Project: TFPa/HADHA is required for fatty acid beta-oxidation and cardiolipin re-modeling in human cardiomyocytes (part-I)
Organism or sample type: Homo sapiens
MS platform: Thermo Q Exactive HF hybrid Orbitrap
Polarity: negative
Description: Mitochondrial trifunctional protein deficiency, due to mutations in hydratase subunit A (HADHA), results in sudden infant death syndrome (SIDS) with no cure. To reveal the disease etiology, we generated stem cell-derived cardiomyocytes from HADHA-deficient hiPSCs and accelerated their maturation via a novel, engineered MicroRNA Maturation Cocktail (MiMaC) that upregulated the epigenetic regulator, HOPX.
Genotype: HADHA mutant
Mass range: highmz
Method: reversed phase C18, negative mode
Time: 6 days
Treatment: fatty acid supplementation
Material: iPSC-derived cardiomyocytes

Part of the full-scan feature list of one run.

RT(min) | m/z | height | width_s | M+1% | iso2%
5.33 | 1861.8943 | 1.7e4 | 2 | - | -
5.34 | 1523.0950 | 1.2e5 | 2 | - | -
5.34 | 1609.1421 | 1.1e5 | 3 | - | -
5.34 | 1594.1223 | 1.1e5 | 3 | 75 | 62
5.34 | 1504.0865 | 7.0e4 | 5 | 43 | -
5.34 | 1888.4116 | 3.9e4 | 3 | 37 | -
5.34 | 1611.1500 | 3.6e4 | 3 | - | -
5.34 | 1526.3689 | 1.8e4 | 1 | 97 | -
5.34 | 1345.9087 | 1.5e4 | 5 | - | -
5.34 | 1298.0609 | 3.5e4 | 3 | 49 | -
5.34 | 1407.0535 | 2.5e4 | 4 | 63 | 43
5.34 | 1546.1268 | 2.5e4 | 2 | 91 | -
5.34 | 1549.1905 | 2.2e4 | 1 | 106 | -
5.34 | 1398.0275 | 2.1e4 | 2 | 112 | 56
5.34 | 1678.2050 | 1.9e4 | 2 | 94 | -
5.34 | 1466.0563 | 1.7e4 | 2 | - | -
5.34 | 1209.7353 | 1.7e4 | 2 | - | -
5.34 | 1381.0225 | 1.6e4 | 2 | 99 | -
5.34 | 1671.1525 | 1.6e4 | 2 | 55 | -
5.35 | 1599.1502 | 2.0e4 | 4 | - | -
5.35 | 1607.1336 | 2.0e4 | 2 | - | -
5.35 | 1938.4285 | 1.5e4 | 2 | - | -
5.36 | 1634.1536 | 8.5e4 | 2 | 104 | 62
5.36 | 1620.1386 | 7.7e4 | 2 | 94 | 59
5.36 | 1899.9150 | 2.3e4 | 2 | 179 | -
5.36 | 1478.1127 | 1.8e4 | 2 | - | -
5.36 | 1272.0445 | 1.0e5 | 3 | - | -
5.36 | 1614.1708 | 1.0e5 | 2 | 92 | 43
5.36 | 1557.1293 | 4.8e4 | 6 | - | -
5.36 | 1654.1987 | 4.0e4 | 3 | 120 | 68
5.36 | 1211.7515 | 3.4e4 | 2 | 82 | 69
5.36 | 1925.9237 | 3.0e4 | 3 | 159 | -
5.36 | 1238.7714 | 2.6e4 | 2 | 93 | 35
5.36 | 1640.1884 | 1.6e4 | 2 | 107 | 54
5.36 | 1587.1723 | 4.4e4 | 3 | - | -
5.36 | 1297.0571 | 3.0e4 | 3 | - | -
5.36 | 1633.1435 | 1.9e4 | 3 | - | -
5.37 | 1221.0263 | 5.5e4 | 2 | 91 | 30
5.37 | 1646.1554 | 1.1e5 | 2 | 95 | 49
5.37 | 1273.0481 | 8.2e4 | 3 | 42 | 18
5.37 | 1247.0420 | 4.6e4 | 3 | - | -
5.37 | 1589.1838 | 3.3e4 | 1 | - | -
5.37 | 1575.2132 | 3.0e4 | 2 | 104 | 50
5.37 | 1245.0240 | 2.3e4 | 2 | 91 | -
5.37 | 1663.1797 | 4.6e4 | 5 | - | -
5.37 | 1737.1594 | 2.8e4 | 5 | - | -
5.38 | 1941.9493 | 1.8e4 | 3 | - | -
5.38 | 1662.1762 | 1.0e5 | 6 | - | -
5.38 | 1914.4232 | 8.3e4 | 4 | 36 | -
5.38 | 1938.9346 | 6.8e4 | 3 | 162 | -
5.38 | 1506.1331 | 3.6e4 | 2 | - | -
5.38 | 1248.0449 | 3.6e4 | 2 | 56 | -
5.38 | 1520.1020 | 1.6e4 | 2 | - | -
5.39 | 1913.9256 | 9.9e4 | 5 | 54 | -
5.39 | 1941.4389 | 3.4e4 | 2 | - | -
5.39 | 1313.0529 | 1.7e4 | 1 | - | -
5.39 | 1623.1967 | 1.6e4 | 3 | - | -
5.39 | 1289.0476 | 1.9e4 | 2 | 100 | -
5.39 | 1940.9452 | 7.4e4 | 4 | - | -
5.39 | 1958.4473 | 2.9e4 | 3 | - | -
5.39 | 1470.0881 | 2.2e4 | 2 | 82 | -
5.39 | 1578.4813 | 4.0e4 | 4 | 88 | -
5.39 | 1912.9150 | 3.6e4 | 5 | - | -
5.39 | 1612.1852 | 3.4e4 | 6 | - | -
5.39 | 1576.9861 | 3.4e4 | 2 | - | -
5.39 | 1595.5462 | 2.9e4 | 1 | - | -
5.39 | 1561.0488 | 2.2e4 | 1 | - | -
5.39 | 1264.0395 | 1.6e4 | 2 | - | -
5.40 | 1479.9840 | 2.2e4 | 13 | - | -
5.41 | 1913.4231 | 1.0e5 | 4 | - | -
5.41 | 1577.9245 | 1.0e5 | 4 | 120 | -
5.41 | 1487.1129 | 6.9e4 | 4 | 32 | 17
5.41 | 1578.8571 | 3.5e4 | 4 | 199 | -
5.41 | 1959.4547 | 3.4e4 | 3 | 55 | -
5.41 | 1736.1551 | 2.8e4 | 6 | - | -
5.41 | 1580.4878 | 1.9e4 | 3 | - | -
5.41 | 1915.9354 | 1.9e4 | 2 | - | -
5.41 | 1581.4182 | 1.7e4 | 1 | - | -
5.41 | 1578.9813 | 6.8e4 | 3 | 64 | -
5.41 | 1580.3710 | 4.4e4 | 2 | - | -
5.41 | 1578.5512 | 2.0e4 | 3 | - | -
5.42 | 1957.9552 | 2.2e4 | 2 | 159 | 101
5.42 | 1938.4305 | 1.7e4 | 3 | - | -
5.42 | 1353.4428 | 2.3e4 | 3 | - | -
5.43 | 1351.9386 | 3.6e4 | 3 | 170 | -
5.43 | 1588.1828 | 4.2e4 | 3 | 78 | -
5.43 | 1490.0605 | 3.2e4 | 2 | 84 | -
5.43 | 1733.2315 | 3.1e4 | 3 | - | -
5.43 | 1475.0659 | 2.5e4 | 8 | - | -
5.43 | 1395.0612 | 1.9e4 | 1 | - | -
5.43 | 1264.8333 | 1.6e4 | 2 | - | -
5.44 | 1732.7327 | 3.1e4 | 2 | - | -
5.45 | 1450.0850 | 5.3e4 | 3 | 95 | 51
5.45 | 1499.0634 | 3.7e4 | 3 | - | -
5.45 | 1364.9436 | 1.7e4 | 3 | 111 | -
5.45 | 1278.0357 | 1.1e5 | 3 | 90 | 37
5.45 | 1530.1365 | 3.7e4 | 4 | 48 | -
5.45 | 1710.1863 | 3.2e4 | 3 | 86 | -
5.45 | 1544.0987 | 1.9e4 | 3 | - | -
5.46 | 1686.1873 | 7.4e4 | 6 | 98 | -
